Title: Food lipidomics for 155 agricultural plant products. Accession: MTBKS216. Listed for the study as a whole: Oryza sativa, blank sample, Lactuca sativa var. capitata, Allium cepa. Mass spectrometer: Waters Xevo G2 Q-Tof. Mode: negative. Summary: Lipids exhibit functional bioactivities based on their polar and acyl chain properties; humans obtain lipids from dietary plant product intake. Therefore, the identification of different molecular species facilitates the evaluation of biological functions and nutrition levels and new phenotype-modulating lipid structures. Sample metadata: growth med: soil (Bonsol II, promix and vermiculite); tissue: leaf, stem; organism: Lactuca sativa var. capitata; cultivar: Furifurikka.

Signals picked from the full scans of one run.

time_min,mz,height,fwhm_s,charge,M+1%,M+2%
4.98,793.5514,2.2e2,2,-,-,-
4.98,123.0607,1.6e2,1,-,-,-
4.99,485.2822,2.7e2,3,-,-,-
4.99,594.4430,2.2e2,3,-,-,-
4.99,856.6166,2.2e2,1,-,-,-
4.99,998.5003,2.0e2,2,-,-,-
4.99,854.6068,1.7e2,2,-,-,-
5.00,594.4331,3.9e2,2,-,-,-
5.00,462.4002,3.8e2,3,-,-,-
5.00,824.5563,3.7e2,5,-,-,-
5.00,827.5556,3.5e2,4,-,-,-
5.00,843.6253,2.6e2,2,-,-,-
5.00,912.6759,2.3e2,4,-,-,-
5.00,913.6925,2.3e2,2,-,-,-
5.00,951.5033,6.4e2,5,-,-,-
5.00,928.6204,2.6e2,2,-,-,-
5.00,870.6485,2.0e2,2,-,-,-
5.00,768.5688,3.9e2,2,1,56,-
5.00,926.5140,2.4e2,2,-,-,-
5.00,825.5473,2.4e2,2,-,-,-
5.01,928.6848,1.6e2,2,-,-,-
5.01,970.5319,4.4e2,2,-,-,-
5.01,462.4078,4.1e2,4,-,-,-
5.01,1005.4898,2.0e2,2,-,-,-
5.02,669.4559,3.6e2,2,1,64,-
5.02,714.5075,2.6e2,5,-,-,-
5.02,944.6639,2.3e2,3,-,-,-
5.02,857.6181,2.0e2,2,-,-,-
5.02,883.5578,1.9e2,3,-,-,-
5.02,916.6826,1.8e2,2,-,-,-
5.02,320.7196,2.5e2,2,-,-,-
5.02,782.5600,2.4e2,2,-,-,-
5.02,882.5700,1.8e2,2,-,-,-
5.02,828.5692,3.9e2,3,-,-,-
5.02,943.5013,3.1e2,2,-,-,-
5.02,137.0093,1.6e2,2,-,-,-
5.03,843.5859,4.8e2,1,-,-,-
5.03,841.5835,2.4e2,2,-,-,-
5.03,827.5671,1.8e2,3,-,-,-
5.03,970.5151,5.9e2,1,1,50,-
5.03,694.4610,4.2e2,2,-,-,-
5.03,755.5620,2.3e2,1,-,-,-
5.03,1033.6678,2.0e2,2,-,-,-
5.03,823.5760,1.6e2,2,-,-,-
5.04,814.5523,4.2e2,7,-,-,-
5.04,913.6797,3.2e2,3,-,-,-
5.04,794.5682,2.6e2,2,-,-,-
5.04,987.5307,2.5e2,2,-,-,-
5.04,781.5648,1.6e2,2,-,-,-
5.04,942.6539,3.8e2,3,-,-,-
5.04,992.5394,2.8e2,3,-,-,-
5.05,1043.6817,6.8e2,3,-,-,-
5.05,1006.4923,4.2e2,2,-,-,-
5.05,1021.5212,2.4e2,2,-,-,-
5.05,1034.6820,2.0e2,4,-,-,-
5.05,505.4173,4.6e2,4,-,-,-
5.05,830.6602,3.6e2,2,-,-,-
5.05,130.0422,1.6e2,2,-,-,-
5.05,886.6520,1.5e2,1,-,-,-
5.05,804.5836,5.1e2,3,1,60,-
5.05,890.6487,5.0e2,3,-,-,-
5.05,972.5214,4.4e2,1,-,-,-
5.05,199.8061,3.8e2,2,-,-,-
5.05,670.4432,3.6e2,2,-,-,-
5.05,792.5400,2.6e2,3,-,-,-
5.05,918.6500,2.5e2,3,-,-,-
5.06,956.5215,4.2e2,2,-,-,-
5.06,685.4784,3.2e2,3,-,-,-
5.06,566.4045,5.4e2,2,-,-,-
5.06,831.6034,4.4e2,3,-,-,-
5.06,629.4704,2.5e2,5,-,-,-
5.06,1020.5576,2.0e2,2,-,-,-
5.06,967.5274,1.8e2,2,-,-,-
5.07,893.6669,4.2e2,2,-,-,-
5.07,1005.4936,3.6e2,4,-,-,-
5.07,824.5568,3.2e2,2,-,-,-
5.07,800.5514,2.3e2,3,-,-,-
5.07,844.6379,5.9e2,1,-,-,-
5.07,803.5631,4.6e2,2,-,-,-
5.07,830.6753,3.7e2,3,-,-,-
5.07,815.5668,3.4e2,5,-,-,-
5.07,1009.5389,2.8e2,1,-,-,-
5.07,767.5392,2.2e2,2,-,-,-
5.07,833.6197,4.6e2,4,-,-,-
5.07,698.4811,4.2e2,3,-,-,-
5.07,1001.5515,2.4e2,3,-,-,-
5.07,825.5460,2.0e2,2,-,-,-
5.08,951.5207,4.9e2,4,-,-,-
5.08,627.4817,4.0e2,2,-,-,-
5.08,638.4968,2.8e2,4,-,-,-
5.08,697.4699,2.7e2,2,-,-,-
5.08,797.5904,2.4e2,3,-,-,-
5.08,962.4953,1.9e2,2,-,-,-
5.08,849.5803,1.8e2,5,-,-,-
5.08,793.4349,1.6e2,4,-,-,-
5.09,672.4711,6.2e2,3,-,-,-
5.09,943.4936,5.7e2,3,-,-,-
5.09,945.5033,2.2e2,3,-,-,-
5.09,106.0401,2.0e2,5,-,-,-
5.10,835.6340,5.5e2,2,-,-,-
5.10,862.6552,4.9e2,3,-,-,-
5.10,691.4434,2.8e2,2,-,-,-
5.10,846.6092,2.1e2,2,-,-,-
5.10,986.5100,1.9e2,1,-,-,-
5.11,861.6376,5.3e2,3,-,-,-
5.11,804.5721,5.0e2,6,-,-,-
5.11,796.5880,4.3e2,3,-,-,-
5.11,798.6401,2.4e2,5,-,-,-
5.11,868.6180,1.8e2,2,1,47,-
5.11,697.4783,3.5e2,2,-,-,-
5.11,841.5741,3.4e2,2,-,-,-
5.11,142.8810,2.3e2,10,-,-,-
5.11,646.5519,2.0e2,3,-,-,-
5.11,814.5666,5.4e2,4,-,-,-
5.11,897.6234,2.2e2,3,-,-,-
5.12,669.4523,5.3e2,5,-,-,-
5.12,835.6199,5.0e2,3,-,-,-
5.12,856.5968,1.9e2,4,-,-,-
5.12,805.5811,1.8e2,5,-,-,-
5.12,107.0246,1.6e2,2,-,-,-
5.12,696.4715,6.7e2,4,-,-,-
5.12,971.5204,5.5e2,3,-,-,-
5.12,627.4727,5.2e2,2,-,-,-
5.12,874.6503,3.8e2,2,-,-,-
5.12,322.7134,2.1e2,5,-,-,-
5.12,865.6104,2.0e2,2,-,-,-
5.13,596.4519,5.4e2,1,-,-,-
5.13,829.5994,4.6e2,2,-,-,-
5.13,637.5012,3.1e2,1,-,-,-
5.13,699.4977,2.6e2,1,-,-,-
5.13,144.8812,2.4e2,2,-,-,-
5.13,201.9582,2.1e2,2,-,-,-
5.13,935.5131,2.1e2,7,-,-,-
5.13,848.5876,2.0e2,2,-,-,-
5.13,199.8065,3.7e2,2,-,-,-
5.13,685.4789,2.5e2,3,-,-,-
5.13,824.5645,1.7e2,2,-,-,-
5.14,673.4708,2.4e2,5,-,-,-
5.14,109.0421,5.8e2,5,-,-,-
5.14,863.6471,3.9e2,2,-,-,-
5.14,106.0422,1.9e2,3,-,-,-
5.14,134.0356,1.7e2,2,-,-,-
5.14,859.6321,4.1e2,5,-,-,-
5.14,160.8456,2.0e2,3,-,-,-
5.15,694.4468,4.1e2,7,-,-,-
5.15,736.6257,4.9e2,2,-,-,-
5.15,320.7181,2.1e2,9,-,-,-
5.17,197.8092,6.6e2,7,-,-,-
5.17,195.8144,5.7e2,7,-,-,-
5.17,980.5566,3.8e2,5,-,-,-
5.17,219.8462,2.9e2,5,-,-,-
5.20,1002.5749,4.8e2,8,-,-,-
5.20,931.5079,4.7e2,8,-,-,-
5.20,725.6140,2.5e2,3,-,-,-
5.20,1001.5414,2.2e2,5,-,-,-
5.22,938.1323,5.5e2,7,-,-,-
5.22,936.5284,3.5e2,6,-,-,-
5.22,160.8385,1.6e2,14,-,-,-
5.24,1080.4078,4.8e2,6,-,-,-
5.24,941.0137,3.0e2,6,-,-,-
5.26,1084.4231,2.7e2,5,-,-,-
5.26,973.5492,2.0e2,11,-,-,-
5.26,1069.3785,1.6e2,10,-,-,-
5.28,1079.4145,4.4e2,8,-,-,-
5.29,905.6669,6.7e2,7,1,77,-
5.29,906.6806,6.5e2,7,-,-,-
5.29,1022.5290,6.1e2,6,-,-,-
5.31,979.5468,4.7e2,7,-,-,-
5.31,1003.5558,4.3e2,9,-,-,-
5.31,741.5938,4.2e2,9,-,-,-
5.31,967.5505,3.7e2,7,-,-,-
5.31,1001.5595,2.9e2,8,-,-,-
5.31,1029.5732,2.2e2,3,-,-,-
5.31,1032.5702,2.2e2,5,-,-,-
5.31,994.5537,2.0e2,7,-,-,-
5.31,1046.5554,1.7e2,9,-,-,-
5.31,162.8406,1.7e2,11,-,-,-
5.32,693.4610,6.4e2,7,-,-,-
5.32,1006.5358,5.3e2,4,1,93,57
5.32,985.5428,5.3e2,4,-,-,-
5.32,962.5488,4.8e2,6,-,-,-
5.32,942.6432,2.7e2,4,-,-,-
5.32,891.6854,2.7e2,7,-,-,-
5.32,1041.5783,2.4e2,8,-,-,-
5.32,1035.5841,2.2e2,9,-,-,-
5.32,984.5555,1.6e2,10,-,-,-
5.34,796.5857,3.8e2,7,1,37,-
5.35,842.5839,6.6e2,4,-,-,-
5.35,144.8809,4.5e2,4,-,-,-
5.35,197.8049,4.3e2,2,-,-,-
5.35,1035.6894,2.6e2,5,-,-,-
5.36,670.4552,2.3e2,3,-,-,-
5.37,912.6568,4.2e2,4,-,-,-
5.37,199.8070,2.1e2,5,-,-,-
5.37,927.7229,1.6e2,7,-,-,-
5.38,840.5894,1.6e2,7,-,-,-
5.38,828.5718,3.4e2,6,-,-,-
5.38,1012.5766,2.3e2,2,-,-,-
5.38,992.5039,1.6e2,2,-,-,-
5.38,881.6546,4.9e2,10,-,-,-
